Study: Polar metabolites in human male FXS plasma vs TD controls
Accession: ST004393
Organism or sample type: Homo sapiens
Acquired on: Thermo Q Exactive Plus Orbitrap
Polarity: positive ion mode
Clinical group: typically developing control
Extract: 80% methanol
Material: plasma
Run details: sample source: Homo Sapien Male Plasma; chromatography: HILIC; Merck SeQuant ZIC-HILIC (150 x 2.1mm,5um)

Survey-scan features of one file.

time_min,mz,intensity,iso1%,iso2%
2.63,272.185,1.2e5,-,-
2.63,822.539,1.1e5,-,-
2.63,96.081,9.9e4,-,-
2.63,181.026,9.2e4,-,-
2.63,549.543,6.6e4,-,-
2.66,796.524,3.1e5,55,-
2.66,604.602,2.4e5,-,-
2.66,576.571,1.8e5,-,-
2.66,824.554,1.4e5,62,-
2.66,136.076,9.9e4,-,-
2.66,370.367,8.5e4,-,-
2.66,187.144,7.2e4,-,-
2.66,798.598,7.1e4,-,-
2.66,122.086,5.9e4,-,-
2.68,144.102,3.3e5,-,-
2.68,630.617,2.5e5,54,-
2.68,804.550,1.6e5,-,-
2.68,101.108,1.0e5,-,-
2.68,213.159,8.4e4,-,-
2.68,116.143,8.0e4,-,-
2.68,141.121,6.3e4,-,-
2.71,602.586,2.4e5,-,-
2.71,242.284,1.4e5,-,-
2.71,104.111,9.8e4,-,-
2.71,192.113,9.6e4,-,-
2.73,247.166,5.3e5,-,-
2.73,169.097,3.3e5,-,-
2.73,605.605,1.2e5,-,-
2.73,175.086,7.4e4,-,-
2.75,138.091,2.4e5,-,-
2.75,178.114,1.3e5,-,-
2.75,190.053,1.2e5,-,-
2.75,135.047,1.1e5,-,-
2.75,166.032,8.8e4,-,-
2.75,118.026,8.7e4,-,-
2.78,87.056,7.6e4,-,-
2.78,166.122,6.9e4,-,-
2.78,428.275,6.1e4,-,-
2.80,277.199,1.6e5,-,-
2.80,185.103,1.6e5,-,-
2.80,169.072,1.5e5,-,-
2.80,203.054,1.5e5,-,-
2.80,89.060,1.3e5,-,-
2.80,263.081,9.3e4,-,-
2.83,151.096,6.4e5,-,-
2.83,402.357,1.4e5,-,-
2.85,143.081,3.7e5,-,-
2.85,174.112,1.6e5,-,-
2.85,193.133,1.4e5,-,-
2.85,123.080,8.4e4,-,-
2.85,277.068,7.8e4,-,-
2.85,103.087,5.8e4,-,-
2.87,816.702,9.7e4,-,-
2.87,182.069,9.1e4,-,-
2.87,574.555,5.8e4,-,-
2.90,183.113,2.1e5,-,-
2.90,178.114,1.5e5,-,-
2.90,199.096,9.9e4,-,-
2.90,240.142,9.0e4,-,-
2.90,174.055,8.4e4,-,-
2.90,179.119,7.5e4,-,-
2.92,284.331,1.4e5,-,-
2.92,171.185,1.4e5,-,-
2.92,400.243,1.1e5,-,-
2.92,632.632,1.1e5,-,-
2.92,189.113,7.2e4,-,-
2.92,332.331,5.9e4,-,-
2.94,212.118,3.1e5,-,-
2.94,180.065,1.2e5,-,-
2.94,249.144,9.9e4,-,-
2.94,206.139,9.6e4,-,-
2.94,150.102,6.5e4,-,-
2.94,135.055,6.1e4,-,-
2.97,725.555,1.4e5,-,-
2.99,260.185,4.5e5,-,-
2.99,104.111,1.3e5,-,-
2.99,304.299,8.7e4,-,-
2.99,190.097,8.0e4,-,-
2.99,119.060,7.7e4,-,-
2.99,152.107,6.7e4,-,-
2.99,134.071,5.4e4,-,-
3.02,181.108,8.9e4,-,-
3.02,178.098,7.3e4,-,-
3.04,247.107,1.0e5,-,-
3.04,123.080,9.4e4,-,-
3.04,305.215,9.0e4,-,-
3.04,114.128,7.4e4,-,-
3.04,414.336,6.7e4,-,-
3.04,122.060,6.5e4,-,-
3.06,190.050,2.6e5,-,-
3.06,181.061,1.2e5,-,-
3.06,250.987,1.1e5,-,-
3.06,261.189,7.5e4,-,-
3.06,205.097,5.7e4,-,-
3.06,141.138,5.5e4,-,-
3.09,105.034,1.2e5,-,-
3.09,178.107,7.5e4,-,-
3.09,195.076,6.2e4,-,-
3.09,212.139,5.5e4,-,-
3.11,179.119,1.1e5,-,-
3.11,165.066,9.0e4,-,-
3.11,146.060,9.0e4,-,-
3.11,173.092,8.9e4,-,-
3.11,405.199,5.8e4,-,-
3.14,154.086,1.5e5,-,-
3.14,355.063,1.4e5,-,-
3.14,235.118,1.1e5,-,-
3.14,206.102,8.5e4,-,-
3.14,164.082,7.4e4,-,-
3.14,212.084,6.1e4,-,-
3.14,192.065,5.1e4,-,-
3.16,79.022,6.2e5,-,-
3.16,98.060,1.3e5,-,-
3.16,98.984,6.4e4,-,-
3.18,287.100,2.5e5,-,-
3.18,124.052,1.1e5,-,-
3.18,258.169,9.3e4,-,-
3.18,603.590,5.9e4,-,-
3.18,167.101,5.0e4,-,-
3.21,176.070,1.3e5,-,-
3.21,220.108,1.1e5,-,-
3.21,105.074,1.0e5,-,-
3.21,170.060,9.2e4,-,-
3.21,204.123,8.8e4,-,-
3.21,176.118,8.6e4,-,-
3.21,228.097,5.9e4,-,-
3.23,175.048,1.9e5,-,-
3.23,150.128,1.6e5,-,-
3.23,196.133,1.6e5,-,-
3.23,108.045,1.6e5,-,-
3.23,220.133,1.4e5,-,-
3.23,235.080,1.2e5,-,-
3.23,546.487,1.1e5,-,-
3.23,115.050,1.1e5,-,-
3.23,550.628,7.5e4,-,-
3.23,316.190,7.5e4,-,-
3.23,248.091,6.8e4,-,-
3.26,178.114,2.9e5,-,-
3.26,241.203,1.3e5,-,-
3.26,197.092,1.3e5,-,-
3.26,111.044,1.1e5,-,-
3.26,118.082,9.4e4,-,-
3.26,156.077,8.7e4,-,-
3.26,72.045,8.4e4,-,-
3.26,282.119,7.8e4,-,-
3.26,82.066,7.8e4,-,-
3.26,227.102,7.3e4,-,-
3.28,181.097,3.1e5,-,-
3.28,170.117,1.6e5,-,-
3.28,178.111,1.4e5,-,-
3.28,88.040,1.3e5,-,-
3.28,81.034,7.8e4,-,-
3.28,261.121,7.3e4,-,-
3.28,118.091,7.2e4,-,-
3.28,164.070,6.8e4,-,-
3.28,175.108,6.1e4,-,-
3.28,103.087,5.9e4,-,-
3.28,224.091,5.8e4,-,-
3.28,124.112,5.2e4,-,-
3.30,304.211,4.8e5,-,-
3.30,190.086,4.2e5,-,-
3.30,130.065,4.0e5,-,-
3.30,177.095,7.9e4,-,-
3.30,97.040,7.5e4,-,-
3.30,187.144,7.1e4,-,-
3.33,148.042,2.0e5,-,-
3.33,200.092,8.0e4,-,-
3.33,169.133,7.5e4,-,-
3.33,147.055,6.0e4,-,-
3.33,221.092,5.7e4,-,-
3.35,119.049,2.5e5,-,-
3.35,79.042,1.9e5,-,-
3.35,191.081,1.2e5,-,-
3.35,126.066,1.1e5,-,-
3.35,174.076,1.1e5,-,-
3.35,214.099,8.5e4,-,-
3.35,128.107,6.8e4,-,-
3.35,214.107,6.5e4,-,-
3.35,198.112,5.6e4,-,-
3.37,180.129,3.1e5,-,-
3.37,150.058,2.3e5,-,-
3.37,179.119,1.7e5,-,-
3.37,140.070,1.4e5,-,-
3.37,161.092,1.1e5,-,-
3.37,127.039,8.9e4,-,-
3.37,158.117,6.2e4,-,-
3.37,178.046,5.4e4,-,-
3.40,263.096,1.9e5,-,-
3.40,178.147,8.2e4,-,-
3.40,255.154,7.2e4,-,-
3.40,255.097,7.0e4,-,-
3.40,205.064,6.7e4,-,-
3.42,130.086,6.2e5,-,-
3.42,178.130,3.0e5,-,-
3.42,144.065,2.0e5,-,-
3.42,333.168,8.7e4,-,-
3.42,142.105,7.1e4,-,-
3.42,135.055,6.2e4,-,-
3.42,135.092,6.1e4,-,-
3.45,196.097,1.5e5,-,-
3.45,188.092,1.5e5,-,-
3.45,210.196,1.2e5,-,-
3.45,222.112,9.2e4,-,-
3.45,203.139,9.1e4,-,-
3.45,142.122,9.1e4,-,-
3.45,226.107,8.2e4,-,-
3.45,370.367,8.0e4,-,-
3.45,253.128,7.0e4,-,-
3.45,245.149,6.2e4,-,-
3.47,201.123,3.0e5,-,-
3.47,163.086,1.4e5,-,-
3.47,209.092,1.3e5,-,-
3.47,177.138,1.0e5,-,-
3.47,522.514,1.0e5,-,-
3.47,269.100,9.5e4,-,-
3.47,519.496,6.5e4,-,-
3.47,368.352,6.5e4,-,-
3.47,132.081,6.3e4,-,-
3.47,106.053,6.2e4,-,-
3.47,798.536,6.2e4,-,-
3.49,280.154,1.5e5,-,-
3.49,251.139,1.4e5,-,-
3.49,140.070,1.4e5,-,-
3.49,223.107,1.4e5,-,-
3.49,439.327,1.0e5,-,-
3.49,171.076,8.0e4,-,-
3.52,178.133,2.3e5,-,-
3.52,198.079,2.2e5,-,-
3.52,129.055,7.1e4,-,-
3.54,281.105,5.6e5,18,35
3.54,178.115,2.8e5,-,-
3.54,208.133,1.2e5,-,-
3.54,261.088,8.4e4,-,-
3.54,493.480,7.2e4,-,-
3.54,204.123,7.1e4,-,-
3.54,756.552,7.1e4,-,-
3.54,316.189,7.0e4,-,-
3.54,603.590,6.1e4,-,-
3.54,108.081,5.8e4,-,-
3.57,266.138,1.2e5,-,-
3.57,93.045,1.1e5,-,-
3.57,248.169,8.7e4,-,-
3.57,230.102,6.5e4,-,-
3.57,147.076,5.1e4,-,-
3.59,270.315,1.8e5,-,-
3.59,216.066,8.5e4,-,-
3.59,158.173,6.6e4,-,-
3.61,105.111,6.3e5,-,-
3.61,95.013,1.2e5,-,-
3.61,159.149,6.6e4,-,-
3.64,134.081,4.5e5,-,-
3.64,195.076,1.1e5,-,-
3.64,124.039,1.1e5,-,-
3.64,84.285,8.2e4,-,-
3.64,214.099,7.7e4,-,-
3.64,213.094,5.2e4,-,-
3.66,104.118,4.3e5,-,-
3.66,106.086,3.5e5,-,-
3.66,170.045,1.9e5,-,-
3.66,286.143,8.8e4,-,-
3.66,248.128,6.4e4,-,-
3.66,137.107,5.7e4,-,-
3.69,91.055,6.5e5,-,-
3.69,157.170,6.1e5,-,-
3.69,174.149,2.5e5,-,-
3.69,178.072,7.3e4,-,-
3.69,292.154,7.1e4,-,-
3.71,244.154,2.3e5,-,-
3.71,188.128,1.4e5,-,-
3.71,154.053,1.2e5,-,-
3.71,148.087,1.1e5,-,-
3.71,180.113,1.0e5,-,-
3.71,122.043,9.3e4,-,-
3.71,172.133,8.8e4,-,-
3.71,89.071,8.3e4,-,-
3.71,169.133,7.0e4,-,-
3.71,130.097,6.8e4,-,-
3.71,147.055,6.7e4,-,-
3.73,102.128,5.0e5,-,-
3.73,114.128,1.7e5,-,-
3.73,271.074,1.5e5,-,-
3.73,166.050,8.3e4,-,-
3.76,130.050,4.3e5,-,-
3.76,154.061,2.8e5,-,-
3.76,119.085,1.1e5,-,-
3.76,182.048,9.4e4,-,-
3.76,199.082,9.4e4,-,-
3.76,242.045,8.8e4,-,-
3.76,186.076,7.3e4,-,-
3.76,178.108,7.3e4,-,-
3.76,87.044,6.1e4,-,-
3.76,212.084,5.8e4,-,-
3.76,82.066,5.6e4,-,-
3.76,215.139,5.6e4,-,-
3.78,134.060,2.5e5,-,-
3.78,229.118,1.4e5,-,-
3.78,227.102,8.0e4,-,-
3.78,214.107,7.3e4,-,-
3.81,217.118,3.3e5,-,-
3.81,343.339,8.7e4,-,-
3.81,209.128,7.0e4,-,-
3.81,228.134,6.2e4,-,-
3.83,185.092,3.5e5,-,-
3.83,167.081,2.6e5,-,-
3.83,188.061,9.9e4,-,-
3.83,206.081,9.2e4,-,-
3.83,164.118,7.6e4,-,-
3.83,257.149,7.5e4,-,-
3.83,212.139,7.0e4,-,-
3.83,605.605,6.9e4,-,-
3.83,259.190,6.6e4,-,-
3.83,111.044,6.5e4,-,-
3.85,150.077,3.4e5,-,-
3.85,220.064,2.7e5,-,-
3.85,137.071,2.2e5,-,-
3.85,140.070,1.2e5,-,-
3.85,550.628,9.7e4,-,-
3.85,284.196,8.3e4,-,-
3.85,163.111,8.3e4,-,-
3.88,150.091,1.5e5,-,-
3.88,178.116,1.3e5,-,-
3.88,150.055,1.2e5,-,-
3.88,269.100,1.2e5,-,-
3.88,104.104,1.1e5,-,-
3.88,204.123,8.4e4,-,-
3.88,120.091,7.5e4,-,-
3.88,139.098,6.6e4,-,-
3.88,134.071,6.3e4,-,-
3.90,143.072,1.8e5,-,-
3.90,190.097,1.1e5,-,-
3.90,241.093,8.3e4,-,-
3.90,355.368,6.3e4,-,-
3.92,151.061,5.3e5,-,-
3.92,124.076,4.4e5,-,-
3.92,138.055,1.9e5,-,-
3.92,319.165,1.6e5,-,-
3.92,189.067,1.1e5,-,-
3.92,142.065,1.1e5,-,-
3.92,247.020,8.8e4,-,-
3.92,164.082,7.8e4,-,-
3.92,229.154,7.5e4,-,-
3.92,87.044,6.9e4,-,-
3.92,121.076,6.7e4,-,-
3.92,224.091,6.1e4,-,-
3.92,198.112,5.9e4,-,-
3.95,247.157,6.2e5,-,-
3.95,247.133,5.7e5,-,-
3.95,269.126,2.8e5,-,-
3.95,247.126,2.5e5,-,-
3.95,233.128,1.5e5,-,-
3.95,130.064,1.5e5,-,-
3.95,493.280,1.5e5,-,-
3.95,180.088,1.4e5,-,-
3.95,247.123,1.4e5,-,-
3.95,204.087,1.2e5,-,-
3.95,215.102,1.0e5,-,-
3.95,89.108,9.8e4,-,-
3.95,255.155,8.0e4,-,-
3.95,405.199,8.0e4,-,-
3.95,142.105,7.2e4,-,-
3.95,171.145,6.7e4,-,-
3.95,171.153,5.6e4,-,-
3.97,170.060,4.2e5,-,-
3.97,150.102,1.2e5,-,-
3.97,207.017,9.5e4,-,-
3.97,156.102,7.4e4,-,-
3.97,128.107,7.0e4,-,-
3.97,705.581,6.6e4,-,-
4.00,350.243,2.1e5,-,-
4.00,206.117,1.7e5,-,-
4.00,312.130,1.1e5,-,-
4.00,122.060,8.7e4,-,-
4.00,332.232,7.0e4,-,-
4.02,179.063,1.9e5,-,-
4.02,424.259,1.4e5,-,-
4.02,140.070,1.3e5,-,-
4.02,169.061,1.1e5,-,-
4.02,131.081,1.0e5,-,-
4.02,112.112,8.4e4,-,-
4.02,259.190,6.7e4,-,-
4.04,263.138,3.3e5,-,-
4.04,187.107,2.3e5,-,-
4.04,147.063,2.2e5,-,-
4.04,160.075,1.7e5,-,-
4.04,128.953,1.2e5,-,-
4.04,531.236,1.0e5,-,-
4.04,247.269,8.4e4,-,-
4.04,762.591,6.7e4,-,-
4.04,188.057,6.1e4,-,-
4.07,72.081,6.5e5,-,-
4.07,184.060,1.7e5,-,-
4.07,279.159,1.6e5,-,-
4.07,205.118,9.9e4,-,-
4.07,274.164,7.6e4,-,-
4.07,255.243,7.4e4,-,-
4.07,249.144,7.2e4,-,-
4.07,497.342,6.4e4,-,-
4.07,71.061,5.9e4,-,-
4.07,123.058,5.8e4,-,-
4.09,155.154,1.1e5,-,-
